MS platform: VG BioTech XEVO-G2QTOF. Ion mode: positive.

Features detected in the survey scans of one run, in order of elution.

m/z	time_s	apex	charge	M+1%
147.933	535	1.4e2	-	-
158.002	535	2.4e2	-	-
130.049	535	1.9e2	-	-
353.210	535	1.3e2	-	-
297.236	535	2.1e2	-	-
186.981	536	2.6e2	-	-
109.522	536	1.4e2	-	-
158.961	536	2.9e2	-	-
188.956	536	2.2e2	-	-
190.960	536	2.1e2	-	-
91.506	536	1.9e2	-	-
165.982	536	1.7e2	-	-
279.235	537	2.9e2	-	-
94.044	537	1.6e2	-	-
160.098	537	1.3e2	-	-
130.047	537	2.6e2	-	-
141.981	537	1.8e2	-	-
281.252	538	1.4e2	-	-
297.249	538	1.2e2	-	-
335.197	538	1.3e2	-	-
112.518	540	3.2e2	-	-
148.062	540	1.7e2	-	-
381.078	540	1.4e2	-	-
148.059	540	1.3e2	-	-
111.524	541	2.1e2	-	-
449.101	541	1.4e2	-	-
113.024	541	1.3e2	-	-
279.225	541	2.0e2	-	-
165.981	541	1.4e2	-	-
149.926	541	1.3e2	-	-
147.930	541	1.8e2	-	-
281.241	541	1.7e2	-	-
156.988	541	1.7e2	-	-
190.958	542	2.2e2	-	-
195.992	542	1.5e2	-	-
90.500	542	1.4e2	-	-
255.229	542	1.2e2	-	-
151.034	542	2.7e2	-	-
381.082	542	1.4e2	-	-
213.186	542	1.4e2	-	-
130.007	542	1.8e2	-	-
142.120	542	1.4e2	-	-
101.071	542	1.3e2	-	-
342.301	542	1.3e2	-	-
158.115	543	1.3e2	-	-
186.983	543	3.0e2	-	-
158.002	543	2.6e2	-	-
94.546	543	1.2e2	-	-
91.504	544	2.0e2	-	-
163.038	544	2.5e2	-	-
140.993	544	1.6e2	-	-
110.016	544	1.5e2	-	-
170.170	544	1.5e2	-	-
284.909	544	1.2e2	-	-
156.990	545	1.4e2	-	-
479.302	545	3.1e2	-	-
297.243	545	3.0e2	-	-
147.931	545	2.2e2	-	-
199.166	545	1.4e2	-	-
130.047	545	2.5e2	-	-
141.979	545	1.8e2	-	-
279.230	546	2.4e2	-	-
94.043	546	1.7e2	-	-
141.984	546	3.0e2	-	-
171.146	546	1.6e2	-	-
169.086	547	1.2e2	-	-
156.993	547	1.5e2	-	-
113.014	548	3.5e2	-	-
449.103	548	1.3e2	-	-
153.125	548	1.6e2	-	-
151.035	548	1.2e2	-	-
521.341	550	3.5e2	-	-
190.956	550	2.3e2	-	-
142.125	550	1.9e2	-	-
223.987	550	1.7e2	-	-
141.983	550	2.3e2	-	-
331.282	550	1.3e2	-	-
224.165	551	3.2e2	-	-
110.019	551	2.1e2	-	-
171.141	551	1.6e2	-	-
156.989	551	1.6e2	-	-
148.059	551	1.5e2	-	-
149.022	551	1.3e2	-	-
85.075	551	1.3e2	-	-
112.522	551	1.8e2	-	-
131.534	551	2.3e2	-	-
353.266	551	2.2e2	-	-
520.349	551	3.5e2	-	-
297.244	551	2.4e2	-	-
163.035	551	1.8e2	-	-
279.232	552	3.0e2	-	-
148.062	552	2.0e2	-	-
353.272	552	3.3e2	-	-
284.326	552	1.6e2	-	-
261.221	552	1.5e2	-	-
176.093	552	1.2e2	-	-
224.170	553	3.5e2	-	-
284.911	553	2.1e2	-	-
188.957	553	1.6e2	-	-
148.056	553	1.4e2	-	-
113.016	553	2.8e2	-	-
158.958	553	2.6e2	-	-
141.978	553	2.0e2	-	-
94.045	553	1.4e2	-	-
171.145	554	1.8e2	-	-
131.531	554	1.6e2	-	-
156.991	554	1.4e2	-	-
130.011	554	1.3e2	-	-
355.104	554	1.2e2	-	-
140.996	554	2.5e2	-	-
312.260	554	2.1e2	-	-
465.267	554	1.5e2	-	-
520.340	554	1.6e2	-	-
142.121	554	2.8e2	-	-
190.957	554	2.6e2	-	-
110.019	555	1.8e2	-	-
213.183	555	2.3e2	-	-
130.050	555	1.8e2	-	-
153.131	555	1.3e2	-	-
94.043	555	1.5e2	-	-
149.931	556	2.1e2	-	-
91.504	556	1.9e2	-	-
255.229	556	1.6e2	-	-
148.057	556	1.4e2	-	-
279.225	556	1.9e2	-	-
327.079	556	1.2e2	-	-
186.980	556	2.7e2	-	-
465.262	556	3.3e2	-	-
147.931	556	1.9e2	-	-
130.054	556	1.4e2	-	-
163.039	557	3.6e2	-	-
223.991	557	1.4e2	-	-
158.961	557	2.4e2	-	-
156.989	557	2.0e2	-	-
284.911	557	1.2e2	-	-
297.247	558	1.3e2	-	-
186.984	558	2.7e2	-	-
447.252	558	2.2e2	-	-
520.359	559	1.8e2	-	-
521.224	560	1.7e2	-	-
169.086	560	1.2e2	-	-
255.234	560	2.0e2	-	-
141.986	561	1.9e2	-	-
94.044	561	1.4e2	-	-
483.270	561	1.9e2	-	-
297.241	561	1.7e2	-	-
279.229	561	1.5e2	-	-
142.120	561	1.4e2	-	-
326.373	562	2.6e2	-	-
163.042	562	2.0e2	-	-
130.005	562	1.3e2	-	-
279.234	562	2.0e2	-	-
130.047	563	2.9e2	-	-
326.379	563	2.3e2	-	-
128.106	563	1.4e2	-	-
113.017	564	2.3e2	-	-
148.060	564	2.2e2	-	-
284.908	564	1.5e2	-	-
195.994	564	1.2e2	-	-
94.046	564	1.5e2	-	-
115.964	564	1.6e2	-	-
151.037	564	1.4e2	-	-
176.091	565	1.5e2	-	-
142.126	565	1.9e2	-	-
114.016	565	1.5e2	-	-
279.225	565	2.3e2	-	-
158.002	565	1.9e2	-	-
156.993	565	1.6e2	-	-
290.617	566	2.3e2	-	-
163.037	566	2.2e2	-	-
465.257	566	1.8e2	-	-
130.050	566	1.8e2	-	-
195.990	566	1.5e2	-	-
149.929	566	1.4e2	-	-
140.994	566	1.6e2	-	-
449.108	566	1.5e2	-	-
131.535	567	1.5e2	-	-
447.252	567	2.0e2	-	-
281.249	567	1.7e2	-	-
110.017	567	1.3e2	-	-
224.171	567	2.2e2	-	-
147.930	567	2.1e2	-	-
130.011	567	1.4e2	-	-
142.121	567	2.0e2	-	-
143.957	567	1.4e2	-	-
163.042	568	2.0e2	-	-
223.992	568	1.9e2	-	-
141.982	568	3.4e2	-	-
112.518	568	3.2e2	-	-
186.981	568	3.0e2	-	-
312.263	570	2.9e2	1	29
94.044	570	2.2e2	-	-
255.233	570	2.2e2	-	-
160.980	570	2.0e2	-	-
110.020	570	2.0e2	-	-
91.503	570	3.1e2	-	-
131.532	570	2.9e2	-	-
158.962	570	2.4e2	-	-
284.916	570	2.2e2	-	-
156.990	570	2.1e2	-	-
